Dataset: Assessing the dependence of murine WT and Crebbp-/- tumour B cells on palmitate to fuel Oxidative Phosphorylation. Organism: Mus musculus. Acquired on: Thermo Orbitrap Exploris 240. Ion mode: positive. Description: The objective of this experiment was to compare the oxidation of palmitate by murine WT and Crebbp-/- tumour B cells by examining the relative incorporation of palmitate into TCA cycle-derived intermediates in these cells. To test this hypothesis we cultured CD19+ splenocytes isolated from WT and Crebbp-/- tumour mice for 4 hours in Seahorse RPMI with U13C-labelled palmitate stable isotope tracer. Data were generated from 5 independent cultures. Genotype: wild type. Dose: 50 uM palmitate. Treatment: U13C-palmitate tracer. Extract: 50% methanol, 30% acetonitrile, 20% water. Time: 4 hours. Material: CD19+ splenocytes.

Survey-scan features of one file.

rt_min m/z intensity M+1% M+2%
7.79 186.124 3.6e5 - -
7.79 147.073 2.9e5 - -
7.79 339.621 2.0e5 - -
7.79 189.123 1.7e5 - -
7.79 226.050 1.1e5 - -
7.79 151.090 9.8e4 - -
7.79 212.051 5.5e4 - -
7.81 84.045 1.0e6 - -
7.81 148.074 2.6e5 - -
7.81 656.253 2.5e5 - -
7.81 402.128 2.1e5 - -
7.81 225.054 1.3e5 - -
7.81 185.032 1.2e5 - -
7.81 151.048 1.2e5 - -
7.81 416.028 8.3e4 - -
7.81 512.235 5.6e4 - -
7.81 210.072 5.4e4 - -
7.81 135.066 4.3e4 - -
7.81 380.134 4.1e4 - -
7.81 227.128 4.0e4 - -
7.82 101.071 4.0e5 - -
7.82 191.040 3.4e5 - -
7.82 380.146 2.5e5 18 -
7.82 152.032 1.1e5 - -
7.82 315.128 9.6e4 - -
7.82 171.076 7.5e4 - -
7.82 293.146 6.8e4 - -
7.82 340.154 5.4e4 - -
7.82 266.233 4.1e4 - -
7.84 223.144 1.9e5 - -
7.84 503.230 6.1e4 - -
7.84 195.138 5.5e4 - -
7.84 331.202 5.0e4 - -
7.85 147.078 5.5e5 - -
7.85 152.093 2.2e5 - -
7.85 657.256 7.2e4 - -
7.85 856.142 7.0e4 - -
7.85 147.083 7.0e4 - -
7.85 317.077 6.6e4 - -
7.85 855.741 6.3e4 - -
7.85 226.159 5.7e4 - -
7.85 658.249 5.0e4 - -
7.85 80.037 4.4e4 - -
7.85 237.076 4.2e4 - -
7.87 146.092 1.1e5 - -
7.87 366.131 7.2e4 - -
7.87 382.096 6.6e4 - -
7.87 301.112 5.8e4 - -
7.89 177.025 3.4e5 - -
7.89 855.942 1.1e5 - -
7.89 581.140 5.9e4 - -
7.89 340.123 5.2e4 - -
7.89 171.017 4.8e4 - -
7.89 134.058 4.1e4 - -
7.90 155.043 6.4e5 - -
7.90 344.149 3.3e5 12 -
7.90 87.055 2.3e5 - -
7.90 388.113 1.8e5 - -
7.90 132.102 8.3e4 - -
7.90 434.039 7.6e4 - -
7.90 576.194 7.3e4 - -
7.90 116.034 6.9e4 - -
7.90 303.061 6.4e4 - -
7.90 627.116 4.8e4 - -
7.90 167.107 4.7e4 - -
7.92 559.158 8.4e5 19 -
7.92 150.067 5.4e5 - -
7.92 637.136 1.6e5 26 -
7.92 370.052 1.6e5 - -
7.92 426.048 8.0e4 - -
7.92 196.057 4.7e4 - -
7.92 181.122 4.6e4 - -
7.92 287.096 4.4e4 - -
7.93 90.055 3.9e5 - -
7.93 122.097 3.7e5 - -
7.93 365.106 6.9e4 - -
7.93 211.000 4.2e4 - -
7.95 106.077 2.1e5 - -
7.95 855.841 8.8e4 - -
7.95 290.035 4.5e4 - -
7.95 875.204 4.1e4 - -
7.96 212.139 6.3e4 - -
7.98 686.099 1.3e5 28 -
7.98 279.159 6.7e4 - -
7.98 251.091 4.2e4 - -
7.99 856.041 8.8e4 - -
7.99 487.284 4.3e4 - -
7.99 76.076 4.3e4 - -
8.01 664.117 9.5e5 25 9
8.01 301.143 1.2e5 - -
8.01 323.145 4.4e4 - -
8.01 73.791 4.1e4 - -
8.03 563.143 1.2e5 42 -
8.03 177.033 8.7e4 - -
8.03 855.641 6.3e4 - -
8.03 256.166 5.1e4 - -
8.04 332.562 1.0e5 - -
8.04 238.107 8.8e4 - -
8.04 374.037 7.0e4 - -
8.04 132.077 6.2e4 - -
